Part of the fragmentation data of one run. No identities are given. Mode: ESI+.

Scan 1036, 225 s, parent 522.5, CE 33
329.3 100
504.4 44
505.5 22
503.5 21
330.3 18
328.4 14
192.1 14
331.3 7
193.2 5
227.1 5
457.5 4
325.3 4
313.3 3
458.4 3
311.3 3
164.0 3
324.4 3
502.5 2

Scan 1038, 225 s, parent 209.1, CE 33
191.0 100
133.0 19
134.1 8
179.9 4
175.9 4
176.9 3
163.2 3
135.1 3
181.1 3
149.1 2
192.1 2
136.0 2

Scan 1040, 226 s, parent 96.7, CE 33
95.8 100
96.9 77

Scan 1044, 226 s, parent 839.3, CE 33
821.4 100
659.4 36
677.4 8
789.5 6
802.4 6
788.8 5
554.3 5
627.4 4
803.4 2

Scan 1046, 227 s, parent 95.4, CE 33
95.9 100
94.8 68

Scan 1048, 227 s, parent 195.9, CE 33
163.9 100
163.0 18
181.7 6
178.1 5
177.1 5
134.0 3
179.1 2

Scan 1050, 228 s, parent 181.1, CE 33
134.0 100
133.0 70
134.9 24
163.0 19
132.0 7
162.2 5
149.1 4
164.0 3
136.1 3
161.0 2

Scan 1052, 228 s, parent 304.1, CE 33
286.9 100
199.1 19
286.2 13
285.2 3
271.3 3
111.1 2

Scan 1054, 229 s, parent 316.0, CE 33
299.0 100
271.2 7
297.6 4
284.3 4
245.3 3
283.1 3
272.3 2

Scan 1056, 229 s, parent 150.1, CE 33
150.1 100
132.0 23
131.0 16
123.0 11
122.0 5
133.0 4
129.9 3
148.2 2
121.0 1

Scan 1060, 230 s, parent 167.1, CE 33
134.9 100
150.1 59
149.1 28
121.1 28
120.0 10
148.0 10
153.0 8
138.0 6
138.9 5
167.1 4
134.2 4
152.3 3
123.0 3
107.0 3
135.9 2

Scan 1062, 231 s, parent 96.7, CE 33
95.8 100
97.0 90

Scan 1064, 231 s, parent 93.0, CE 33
92.8 100
60.7 62
75.0 2

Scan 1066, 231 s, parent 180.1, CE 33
163.0 100
132.9 52
134.0 52
131.9 9
135.0 9
161.1 5
151.1 2

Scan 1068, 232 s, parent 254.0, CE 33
237.0 100
149.1 3

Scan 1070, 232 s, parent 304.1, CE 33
287.0 100
199.1 23
286.3 21
285.3 11
271.1 2

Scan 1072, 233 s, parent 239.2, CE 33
157.1 100
130.1 11
158.2 9
221.1 4
100.9 2

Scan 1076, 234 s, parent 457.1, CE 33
439.0 100
191.1 57
421.1 27
209.0 27
133.1 11
403.2 6
137.1 2

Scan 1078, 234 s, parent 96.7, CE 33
95.9 100
96.8 67

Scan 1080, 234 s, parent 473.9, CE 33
297.4 100
328.3 78
427.4 72
280.2 60
455.5 58
281.2 52
311.3 52
428.2 44
411.5 40
454.6 40
429.2 29
289.3 29
457.6 24
456.4 22
375.3 21
339.4 20
442.3 19
440.2 18

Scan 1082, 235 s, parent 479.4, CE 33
435.4 100
436.4 20
289.1 12
393.4 10
460.4 5
417.3 3
330.2 2
329.3 2

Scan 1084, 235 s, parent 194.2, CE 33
165.9 100
167.0 11

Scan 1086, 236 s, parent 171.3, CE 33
88.9 100
71.9 11
153.2 11
152.1 4
142.1 3
125.0 3
90.0 2
124.0 2
154.1 2

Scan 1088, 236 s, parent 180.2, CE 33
134.1 100
133.1 89
163.1 67
135.1 20
132.0 15
162.1 10
161.0 6
150.9 3

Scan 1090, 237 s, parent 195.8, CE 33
164.0 100
163.2 29
177.0 7
167.1 7
178.0 6
181.6 5
134.1 4
179.1 3
135.1 2

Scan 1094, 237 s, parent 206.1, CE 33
189.0 100
187.2 6
170.1 2

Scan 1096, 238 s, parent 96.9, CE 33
95.9 100
96.9 82

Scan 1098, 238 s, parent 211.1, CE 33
193.1 100
149.1 68
177.9 58
192.2 32
194.0 24
178.9 17
175.0 11
151.2 10
164.1 9
150.0 9
135.1 7
182.1 6
181.2 5
165.1 5
109.0 4
153.1 4
183.1 4
195.9 3

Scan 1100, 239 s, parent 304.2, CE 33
287.0 100
134.9 56
136.1 36
134.0 29
285.2 20
199.2 14
286.1 10
257.1 8
272.2 6
273.3 5
133.0 4
137.1 3
258.1 3

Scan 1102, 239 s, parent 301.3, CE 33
133.0 100
134.0 83
271.2 9
270.1 6

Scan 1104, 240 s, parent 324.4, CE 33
294.3 100
190.1 47
295.3 23
191.1 10
293.4 9
172.0 6
189.3 3

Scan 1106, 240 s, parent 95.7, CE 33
95.9 100
94.9 55

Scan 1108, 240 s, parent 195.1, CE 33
162.9 100
177.1 2

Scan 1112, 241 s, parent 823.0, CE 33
698.3 100
659.4 62
536.4 52
699.4 34
627.5 27
538.5 26
660.4 25
537.4 21
789.3 18
700.4 18
666.4 18
803.5 15
791.5 15
628.5 13
667.4 11
790.5 10
641.4 9
805.5 9

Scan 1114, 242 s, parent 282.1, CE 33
264.9 100
162.9 14
207.0 5
206.0 3
145.0 3
263.3 2

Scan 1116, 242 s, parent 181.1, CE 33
134.1 100
133.1 79
163.0 31
135.1 25
132.1 8
148.9 5
161.9 5
164.1 4
160.9 3

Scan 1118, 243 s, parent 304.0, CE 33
287.0 100
199.0 24
286.3 22
285.1 4

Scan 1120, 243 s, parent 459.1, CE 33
211.1 100
193.2 40
175.1 29
423.2 17
135.1 14
441.2 7
133.1 3
440.5 3
231.1 2

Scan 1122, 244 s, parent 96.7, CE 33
95.9 100
96.8 65

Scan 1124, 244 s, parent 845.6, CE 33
813.5 100
814.5 37
722.5 18
690.5 17
691.5 9
723.4 6
650.5 4
827.7 3
542.3 2

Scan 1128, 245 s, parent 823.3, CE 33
659.4 100
660.4 51
627.4 32
803.5 23
628.4 19
804.5 17
805.4 15
661.5 14
641.5 13
642.5 10
538.1 8
791.5 8
789.3 7
790.5 5
643.5 5
303.2 4
629.4 4
700.4 4

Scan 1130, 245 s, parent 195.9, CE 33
163.9 100
163.0 26
177.1 5
178.1 5
181.8 4
134.1 4
135.1 3
179.1 2

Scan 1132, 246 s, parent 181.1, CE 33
163.1 100
134.0 20
132.9 15
135.0 5
125.0 3
132.1 2

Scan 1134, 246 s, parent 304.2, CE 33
286.8 100
199.1 16
285.3 6

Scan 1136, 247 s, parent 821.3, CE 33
659.3 100
627.4 46
641.5 29
803.5 26
303.3 7
789.4 6
583.5 5
285.1 3

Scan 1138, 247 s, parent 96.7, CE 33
95.9 100
96.9 70

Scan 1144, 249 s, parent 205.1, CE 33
187.0 100
185.9 49
170.0 30
169.0 10
149.0 9
187.9 8

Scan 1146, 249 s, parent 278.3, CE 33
233.2 100
234.2 17
117.0 17
105.0 14
90.9 13
155.0 10
191.1 10
205.0 2

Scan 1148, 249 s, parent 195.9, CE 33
163.9 100
162.9 21
178.1 8
177.1 7
134.1 6
181.8 5
135.1 3
167.1 3
179.1 3

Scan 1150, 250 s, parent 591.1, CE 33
278.2 100
233.2 3

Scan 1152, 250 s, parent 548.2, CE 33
531.1 100

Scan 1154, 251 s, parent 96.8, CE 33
95.9 100
96.9 71

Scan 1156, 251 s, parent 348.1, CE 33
331.0 100
313.1 12
209.2 9
227.1 3

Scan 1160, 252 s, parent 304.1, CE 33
287.0 100
286.3 24
199.0 19
285.2 5

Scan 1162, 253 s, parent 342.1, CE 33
325.1 100

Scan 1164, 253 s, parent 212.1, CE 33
195.1 100

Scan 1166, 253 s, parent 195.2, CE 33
134.1 100
135.0 27
133.2 10

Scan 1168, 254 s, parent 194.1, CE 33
134.0 100
133.0 50
135.0 26

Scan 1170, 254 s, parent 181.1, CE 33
134.1 100
133.1 68
163.1 39
135.1 18
132.2 9
149.0 6
162.1 5
164.2 3
161.0 3

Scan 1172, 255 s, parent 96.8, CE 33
97.0 100
69.0 1

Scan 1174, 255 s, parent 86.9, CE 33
86.9 100
69.0 1

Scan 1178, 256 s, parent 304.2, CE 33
287.0 100
286.4 36
199.2 22
285.4 8
111.1 2

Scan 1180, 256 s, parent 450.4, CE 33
433.4 100

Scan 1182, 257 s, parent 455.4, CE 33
327.3 100
411.4 42
437.3 29
328.3 17
367.3 17
412.4 16
385.3 14
311.3 13
309.1 7
239.3 6
438.1 6
323.3 5
275.3 5
424.2 5
436.1 3
259.0 3
393.5 3
292.1 3

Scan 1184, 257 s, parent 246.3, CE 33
228.3 100
106.1 16
88.0 15
229.4 15
102.1 12
202.2 6

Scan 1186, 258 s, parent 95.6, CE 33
96.0 100
95.0 53

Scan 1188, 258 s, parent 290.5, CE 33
228.2 100
229.3 15
272.2 10
273.2 2

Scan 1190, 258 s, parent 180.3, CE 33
134.0 100
133.0 84
163.1 66
135.1 18
132.0 11
162.1 9
161.0 6
148.0 2

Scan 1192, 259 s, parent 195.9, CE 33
164.1 100
163.2 35
134.0 11
177.2 7
178.1 6
135.2 5
181.6 4
179.1 2

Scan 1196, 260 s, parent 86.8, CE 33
86.9 100
68.9 1

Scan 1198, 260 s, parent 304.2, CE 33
287.1 100
286.4 28
199.1 21
285.4 8

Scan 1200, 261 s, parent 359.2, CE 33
313.3 100
317.3 25
312.3 11
314.3 6
316.4 6
318.4 2

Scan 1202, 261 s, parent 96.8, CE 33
95.9 100
96.9 58

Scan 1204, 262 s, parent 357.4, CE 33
312.4 100
316.5 38
185.1 37
195.2 30
339.2 22
338.4 14
311.4 13
340.1 12
321.4 11
320.2 10
309.4 7
341.2 6
314.4 6
114.9 6
303.4 6
245.1 5
328.6 5
324.4 5

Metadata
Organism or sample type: Nicotiana tabacum
Method: LC-MS positive ion mode, Thermo LTQ
Material: leaf
Strain: White Burley
Study: M-CMV infected Nicotiana tabacum
Accession: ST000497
